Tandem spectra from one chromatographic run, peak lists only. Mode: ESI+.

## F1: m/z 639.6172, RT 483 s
135.1167:2 247.2420:3 265.2524:6 266.2560:5 339.2884:66 340.2923:61 603.5344:8 604.5361:100 606.1522:4 622.5474:18

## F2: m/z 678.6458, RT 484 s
59.0633:14 339.2879:28 340.2925:41 341.2945:31 377.3063:17 378.3076:35 379.3136:30 381.3018:13 643.5551:90 661.5695:100

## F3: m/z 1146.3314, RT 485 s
281.0508:3 341.0185:3 355.0701:12 371.1021:13 429.0890:11 445.1212:9 503.1084:4 519.1400:2 1111.2933:11 1146.3284:100

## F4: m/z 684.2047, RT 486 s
147.0646:1 207.0306:2 221.0837:4 266.9991:2 281.0493:3 341.0177:16 355.0682:12 400.9855:2 429.0884:27 684.2014:100

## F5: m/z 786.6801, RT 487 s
184.0727:100 606.6140:49 624.6284:73

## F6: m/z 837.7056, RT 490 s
654.6173:51 778.6094:100 835.0103:3

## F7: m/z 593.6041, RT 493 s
309.3254:42 310.3103:100 311.2918:17 312.2964:15 327.3363:45 338.3525:5 449.3557:3 450.3633:23 576.5020:5 591.6382:2

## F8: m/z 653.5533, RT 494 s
327.2896:9 328.2935:9 339.2890:22 340.2936:24 353.3047:19 354.3078:26 365.3075:5 366.3102:7 618.5540:100 636.5643:11

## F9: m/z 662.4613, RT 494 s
203.1786:7 269.2270:9 287.2372:18 289.2534:8 339.2898:55 341.3059:100 361.2747:21 363.2918:11 627.5341:41 645.5427:54

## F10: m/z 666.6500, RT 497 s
314.2764:5 340.2922:8 341.3026:13 342.3087:12 343.3119:8 364.2938:10 365.2986:10 366.3081:5 631.5568:100 649.5687:26

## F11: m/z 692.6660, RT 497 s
59.0628:16 339.2905:30 340.2893:52 341.2962:24 392.3243:30 393.3288:22 413.2684:21 414.2712:29 657.5728:100 675.5842:87

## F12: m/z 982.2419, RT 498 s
266.9970:9 281.0518:22 297.0803:13 341.0174:26 355.0707:90 371.1030:100 429.0893:47 445.1207:57 503.0995:10 519.1362:14

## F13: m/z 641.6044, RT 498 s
313.2781:3 339.2896:18 340.2942:19 341.3036:24 342.3085:21 354.3107:3 605.5501:3 606.5505:100 624.5441:3 624.5756:5

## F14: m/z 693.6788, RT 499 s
59.0635:10 339.2901:19 340.2914:36 341.2955:38 342.2979:16 392.3249:21 393.3300:28 394.3303:21 658.5739:100 676.5845:86

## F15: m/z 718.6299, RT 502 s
59.0643:20 184.0757:18 311.2616:19 340.2913:15 418.3347:14 577.5131:100 603.5204:32 603.5495:18 683.5803:22 701.5963:80

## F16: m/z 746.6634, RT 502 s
100.1123:9 184.0737:20 345.2094:43 346.2160:40 401.2323:10 402.2455:19 605.5524:36 686.5114:100 711.6081:7 746.6625:66

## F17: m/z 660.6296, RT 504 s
262.2517:5 264.2687:2 276.2676:26 294.2787:5 612.6119:2 624.6099:12 642.6202:100 660.6226:71

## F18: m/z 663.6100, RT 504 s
289.2526:4 341.3058:11 383.1412:9 439.2014:27 495.2659:85 551.3281:82 607.3913:100 629.5524:7 645.6406:5 647.5665:6

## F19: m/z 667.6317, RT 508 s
339.2892:37 340.2932:38 367.3205:34 368.3242:43 631.5639:3 632.5673:100 650.5787:16

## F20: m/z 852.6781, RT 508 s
425.3985:10 711.6275:100

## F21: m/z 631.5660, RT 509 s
252.2695:10 253.2733:7 264.2691:100 265.2716:85 282.2792:17 283.2828:12 293.2833:5 601.6071:13 613.6121:47 629.5811:7

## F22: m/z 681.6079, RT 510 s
381.2997:48 382.3037:59 409.3306:24 410.3344:38 552.3327:19 576.5059:40 604.5383:20 608.3938:29 646.5742:14 664.4562:100

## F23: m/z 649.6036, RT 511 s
262.2524:3 263.2573:2 264.2686:20 265.2719:16 282.2780:3 339.2886:5 367.3202:7 601.6130:3 613.6111:12 631.6193:100

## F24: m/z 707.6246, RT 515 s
59.0630:91 381.3021:57 382.3051:63 407.3167:49 408.3223:73 409.3297:44 410.3332:76 602.5238:100 630.5519:45 644.6316:55

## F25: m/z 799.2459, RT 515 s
59.0625:7 149.0227:1 391.2766:1 391.2875:1 392.2806:2 695.6140:2 739.4936:1 739.5511:1 779.5394:1 799.2468:100

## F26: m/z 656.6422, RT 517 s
290.2854:4 340.2930:4 341.3000:3 356.3243:5 357.3283:3 439.3800:4 621.5685:36 638.6285:3 639.5790:3 656.6418:100

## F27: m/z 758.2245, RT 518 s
184.0729:2 221.0845:3 281.0504:14 326.9673:1 341.0207:7 355.0727:5 415.0369:5 429.0869:7 503.1051:13 758.2217:100

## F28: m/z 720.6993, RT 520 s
59.0623:7 339.2918:2 340.2910:5 341.2861:2 420.3576:4 421.3564:3 644.6282:2 685.5993:11 703.6122:12 720.6935:100

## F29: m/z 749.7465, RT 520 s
88.1120:22 184.0718:3 431.3492:3 630.6156:5 644.6331:14 650.6357:4 662.6437:9 713.5531:3 732.6437:3 749.7520:100

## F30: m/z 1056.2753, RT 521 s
281.0518:3 339.2917:3 341.0209:4 355.0713:11 371.1009:14 429.0889:6 445.1208:9 519.1445:2 603.5336:16 1056.2760:100

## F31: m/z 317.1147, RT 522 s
71.9571:2 79.0594:2 93.0741:1 102.0940:1 145.0968:2 219.2103:8 256.9551:4 256.9679:9 299.2671:14 317.1110:100

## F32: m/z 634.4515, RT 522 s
133.0879:3 265.1666:4 266.2863:3 284.2646:3 291.2382:4 335.2935:3 368.3910:3 616.6059:12 617.4297:17 634.4519:100

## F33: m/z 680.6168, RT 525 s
339.2881:8 341.3028:6 379.3190:7 381.3364:8 495.2657:16 551.3295:19 607.3914:33 645.5814:100 663.4537:99 680.6122:57

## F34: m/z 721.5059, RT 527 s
59.0629:4 422.3353:2 424.3514:1 602.5160:2 606.5468:1 616.5522:1 686.6119:10 704.6150:5 704.6608:1 721.5023:100

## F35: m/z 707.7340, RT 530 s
341.3059:6 368.3300:5 392.3332:5 405.3321:5 406.3405:8 407.3533:5 672.6050:100 689.6310:6 690.6095:20 707.7414:10

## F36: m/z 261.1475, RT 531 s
98.9758:100 99.9776:39 140.0048:14 159.0310:29 160.0016:29 160.0422:29 201.0251:26 201.0693:26 220.0723:14 244.1225:21

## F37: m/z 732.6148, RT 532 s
184.0729:15 409.3324:22 433.3311:5 627.5199:3 672.6250:12 674.6285:6 697.6123:10 715.5787:4 715.6237:10 732.6234:100

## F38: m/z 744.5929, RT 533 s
197.0807:20 339.2902:26 371.3323:6 421.3698:3 445.3709:19 603.5302:24 635.5785:3 709.6118:94 727.5569:10 727.6210:100

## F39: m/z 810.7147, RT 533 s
184.0720:10 519.4421:9 521.4576:24 523.4715:45 537.4512:12 547.4713:9 549.4905:20 750.6242:10 793.6959:11 810.7111:100

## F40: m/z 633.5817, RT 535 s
252.2688:10 253.2720:7 264.2689:100 265.2717:76 282.2786:16 283.2813:12 369.3901:4 603.6302:10 615.6279:45 631.6134:3

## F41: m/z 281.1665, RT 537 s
121.0267:3 122.0335:3 123.0325:2 149.0219:63 150.0263:78 151.0277:100 205.0848:4 206.0881:9 207.0905:16 281.1639:25

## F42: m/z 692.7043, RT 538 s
301.1409:22 302.1439:14 341.3065:15 369.3403:11 413.2657:54 414.2673:82 577.5240:9 657.5789:31 675.5941:10 692.7020:100

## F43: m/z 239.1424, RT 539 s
105.0344:10 127.0525:13 153.1019:4 155.0498:9 163.0758:17 170.0797:5 197.0893:17 221.1630:4 222.1580:11 239.1422:100

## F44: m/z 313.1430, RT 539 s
65.0401:5 91.0555:80 95.0877:5 149.0236:100 165.0881:3 205.0864:25 277.2277:3 295.1860:5 296.2051:12 313.1434:51

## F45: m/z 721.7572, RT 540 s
88.1123:2 339.2898:15 340.2921:13 397.2732:8 421.3662:14 422.3710:17 450.3997:3 686.6174:100 704.6284:14

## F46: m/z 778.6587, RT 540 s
221.0496:12 461.2999:7 473.3288:21 701.5742:4 725.6104:12 743.6202:65 760.6453:5 761.6094:6 761.6560:4 778.6524:100

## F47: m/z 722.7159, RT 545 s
59.0628:4 409.3292:3 423.3480:100 451.3788:4 522.5250:6 603.5311:56 617.5494:3 687.6147:16 704.6881:4 705.6163:8

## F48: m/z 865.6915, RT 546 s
547.4715:12 548.4736:23 550.4898:5 574.4890:3 575.5001:17 576.5051:44 604.5362:4 830.7308:32 848.7409:14 865.6990:100

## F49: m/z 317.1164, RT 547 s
88.1132:5 102.0877:1 102.1271:3 128.9478:2 256.9648:20 258.2481:4 260.1500:4 282.2495:2 317.1167:100

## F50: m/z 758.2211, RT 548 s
184.0719:10 221.0804:3 281.0525:14 341.0125:2 341.0292:2 355.0691:4 415.0399:4 429.0846:7 503.1063:13 758.2205:100

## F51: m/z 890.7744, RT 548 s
573.4875:34 575.5028:32 591.4930:6 601.5182:35 603.5332:11 605.5432:4 837.7329:7 855.7422:93 873.7458:14 890.7734:100

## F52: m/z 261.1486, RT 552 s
98.9750:100 140.0043:19 141.0099:19 158.9917:40 159.0318:65 160.0069:33 160.0233:20 175.1573:28 176.9974:21 201.0644:52

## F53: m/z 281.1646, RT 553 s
121.0253:2 122.0320:4 123.0328:3 149.0235:56 150.0265:78 151.0284:100 205.0865:4 206.0895:9 207.0912:19 281.1658:26

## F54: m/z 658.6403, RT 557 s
360.3499:16 640.6277:100 658.6469:24

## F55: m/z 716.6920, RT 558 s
59.0635:12 356.9739:1 369.3543:2 575.5018:17 601.5286:2 609.2484:3 609.2687:2 681.5543:1 699.5990:17 716.6827:100

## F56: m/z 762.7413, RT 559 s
463.3771:57 465.3933:42 491.4094:100 493.4230:25 519.4407:71 545.4570:18 547.4713:61 573.4861:16 575.5029:53 680.6230:15

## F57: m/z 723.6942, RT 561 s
311.2586:4 339.2903:8 340.2910:7 423.3827:7 424.3875:10 451.4164:5 452.4185:9 663.4526:3 688.6332:100 706.6467:6

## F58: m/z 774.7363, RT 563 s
184.0740:3 264.2691:5 502.5020:5 504.5118:3 505.4285:8 522.5246:46 540.5341:8 756.7255:53 757.6575:3 774.7307:100

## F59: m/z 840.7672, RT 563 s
521.4594:4 549.4858:71 551.5029:100 553.5119:3 566.4868:4 567.4958:7 579.5267:5 805.7263:11 823.7361:18 840.7571:87

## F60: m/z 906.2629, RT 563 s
221.0831:3 281.0495:4 341.0187:5 355.0705:11 429.0882:17 589.5110:2 603.5495:2 871.7699:3 889.2287:2 906.2607:100

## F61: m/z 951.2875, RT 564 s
59.0623:3 627.4898:1 869.6652:3 869.7195:3 883.7420:2 893.6846:1 893.7120:1 893.7458:1 951.2869:100

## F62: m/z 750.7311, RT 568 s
88.1128:15 451.3780:24 479.4088:36 481.4235:38 507.4421:29 521.4567:15 522.5232:50 535.4742:18 540.5378:17 750.7260:100

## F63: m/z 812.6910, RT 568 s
149.1306:7 197.0804:93 237.1108:9 263.1285:5 467.4071:5 543.4401:13 545.4551:11 627.5294:5 777.6241:11 795.6276:100

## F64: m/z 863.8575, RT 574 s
88.1132:5 550.4879:4 563.4666:20 564.4670:38 577.5157:5 578.5205:6 603.5283:39 604.5363:100 846.7299:6 863.8503:41

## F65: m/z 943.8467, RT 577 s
601.5167:13 602.5224:25 603.5320:15 604.5360:32 620.5321:13 628.5385:22 630.5534:14 644.5345:23 908.7798:100 926.7896:29

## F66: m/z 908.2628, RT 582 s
355.0690:5 357.0759:2 429.0887:6 430.0861:3 431.0864:6 591.5385:8 603.5337:3 609.5247:2 873.7700:2 908.2569:100

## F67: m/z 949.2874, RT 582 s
603.5303:12 630.5530:8 631.5519:6 631.5770:6 667.5092:6 913.7813:4 913.8140:11 913.8434:6 914.8015:6 949.2808:100

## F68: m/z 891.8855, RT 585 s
88.1131:25 546.4581:38 578.5208:37 591.4966:29 592.5010:51 603.5336:24 604.5383:51 622.4897:35 874.7515:37 891.8786:100

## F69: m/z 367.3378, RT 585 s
88.1126:100 89.1163:32 145.0992:4 159.1135:2 322.3084:3 367.3365:41

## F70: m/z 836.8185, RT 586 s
88.1125:46 537.4474:3 537.4821:3 547.4740:4 549.4865:100 551.5026:7 577.5192:57 819.6958:3 819.7299:5 834.0709:3

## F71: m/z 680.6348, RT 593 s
285.2596:3 409.3816:11 439.2053:5 495.2650:16 551.3314:19 607.3911:25 663.4520:100 663.5933:4 663.6140:3 680.6295:51

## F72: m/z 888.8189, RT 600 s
88.1129:62 339.2893:9 575.5046:23 577.5186:100 589.4808:15 601.5176:7 603.5337:32 605.5526:12 853.7310:12 871.7348:44

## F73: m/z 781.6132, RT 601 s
508.4412:52 509.4522:25 510.4561:43 522.4585:43 524.4708:29 536.4790:49 537.4833:27 538.4866:57 550.4885:24 781.6111:100

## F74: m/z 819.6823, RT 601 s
519.4405:17 520.4444:27 545.4563:12 546.4596:23 547.4718:17 548.4748:33 549.4865:65 550.4896:100 573.4880:12 574.4906:27

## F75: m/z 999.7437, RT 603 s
339.2839:2 603.5341:9 604.5357:12 682.5826:4 684.5945:2 700.5896:3 964.8388:17 982.8348:5 982.8832:2 999.7420:100

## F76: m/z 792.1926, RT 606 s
493.4364:50 495.4468:34 519.4377:63 521.4514:100 523.4692:76 547.4625:54 547.4943:33 549.4933:64 575.4901:24 603.5375:37

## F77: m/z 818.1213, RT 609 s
509.4558:12 519.4461:17 521.4406:8 521.4758:9 545.4578:33 547.4648:38 549.4877:100 573.4770:13 575.4957:27 632.5630:7

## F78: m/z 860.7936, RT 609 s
536.4749:45 537.4752:41 560.4738:55 561.4808:74 589.5123:49 590.5225:84 591.5242:100 604.5345:40 605.5381:55 843.7353:49

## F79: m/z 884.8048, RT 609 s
561.4883:77 575.5035:100 585.4892:80 587.5040:81 589.5165:32 599.5033:42 601.5178:31 613.5186:84 866.8334:50 867.7433:85

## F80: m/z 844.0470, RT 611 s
233.1881:10 521.4462:5 545.4522:33 547.4787:7 571.4656:9 573.4805:27 575.5084:100 577.5176:26 603.5287:5 827.7190:10

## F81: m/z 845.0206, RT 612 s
233.1901:6 521.4575:12 545.4581:23 547.4698:12 571.4729:6 573.4882:32 575.5035:100 577.5198:16 601.5213:5 827.7117:7

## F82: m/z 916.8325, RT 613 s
88.1131:25 577.5229:3 603.5342:22 604.5382:2 605.5483:9 616.4993:2 617.5126:8 881.7624:3 899.7663:12 916.8236:100

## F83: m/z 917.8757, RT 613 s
88.1130:100 89.1163:10 578.5219:6 603.5347:24 604.5405:48 605.5500:8 606.5555:22 617.5044:9 618.5145:16 900.7689:31

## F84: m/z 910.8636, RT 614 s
575.5032:28 587.5037:71 589.5189:68 601.5180:82 611.5034:72 613.5178:56 625.5169:30 639.5327:38 892.8480:44 893.7580:100

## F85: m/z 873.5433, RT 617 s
549.4871:43 550.4904:53 573.4869:58 574.4899:70 575.5029:16 576.5058:26 602.5226:26 603.5331:81 604.5365:100 856.7463:32

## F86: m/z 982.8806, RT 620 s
88.1106:2 102.1282:18 575.4966:2 576.4938:1 603.5300:1 631.5748:2 848.7555:1 848.8196:1 881.7166:2 982.8712:100

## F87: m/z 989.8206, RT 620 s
549.4822:5 616.5297:3 643.5580:4 904.7397:8 929.6940:20 929.7275:42 930.7212:5 931.7736:5 972.8202:4 989.8301:100

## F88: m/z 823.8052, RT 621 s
521.4570:3 522.4598:5 523.4715:33 524.4753:57 549.4877:54 550.4909:100 551.5030:28 552.5059:53 577.5190:25 578.5223:59

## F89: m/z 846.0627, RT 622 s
313.2731:7 523.4786:12 547.4724:72 549.4820:33 563.5209:10 573.4926:15 575.5023:65 576.5060:8 577.5160:100 603.5380:8

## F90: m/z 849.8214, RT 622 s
549.4851:78 550.4884:100 552.5081:10 575.5009:50 576.5045:72 577.5161:61 578.5191:83 603.5328:34 604.5361:58 832.7462:19

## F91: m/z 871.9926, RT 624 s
523.4724:7 547.4717:7 549.4893:34 573.4880:73 575.5034:12 575.5274:7 599.5102:11 601.5222:18 603.5354:100 837.7293:6

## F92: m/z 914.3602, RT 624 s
590.5198:18 603.5331:8 604.5374:18 608.8640:8 609.8688:87 610.8752:100 611.8809:74 612.8863:43 613.8942:17 614.5193:18

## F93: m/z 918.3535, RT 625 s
611.9122:2 612.8869:19 613.8927:100 614.8990:20 918.3536:97

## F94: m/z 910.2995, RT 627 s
575.5040:20 601.5197:27 603.5325:25 605.8352:14 606.8455:20 607.8429:14 627.5359:13 629.5519:22 900.8129:13 910.2988:100

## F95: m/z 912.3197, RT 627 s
339.2882:16 589.5176:100 591.5327:13 603.5341:98 608.8600:9 613.5176:72 615.5350:9 627.5331:26 895.7704:38 912.3130:49

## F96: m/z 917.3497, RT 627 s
611.8755:6 612.8867:60 613.8921:35 614.8920:3 917.3455:100

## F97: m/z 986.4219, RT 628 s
60.0851:3 88.1155:18 102.0953:3 102.1280:70 103.1347:9 104.0694:6 116.1417:4 221.0831:3 357.0761:3 986.4163:100

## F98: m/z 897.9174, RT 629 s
551.5072:32 552.5244:28 574.4951:52 575.5089:70 577.5270:36 601.5060:39 615.5298:45 627.5223:42 629.5370:58 879.7856:100

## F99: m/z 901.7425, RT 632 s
289.2527:10 577.5197:69 578.5225:100 601.5206:25 602.5237:48 603.5356:9 604.5385:16 627.5365:15 628.5388:31 884.7800:27

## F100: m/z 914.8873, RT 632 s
563.5035:8 577.5192:9 589.5195:29 591.5331:16 601.5192:9 603.5349:57 615.5347:100 617.5511:13 629.5507:24 897.7927:29

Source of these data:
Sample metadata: run type: pooled QC; method: positive mode QTOF lipidomics
Study: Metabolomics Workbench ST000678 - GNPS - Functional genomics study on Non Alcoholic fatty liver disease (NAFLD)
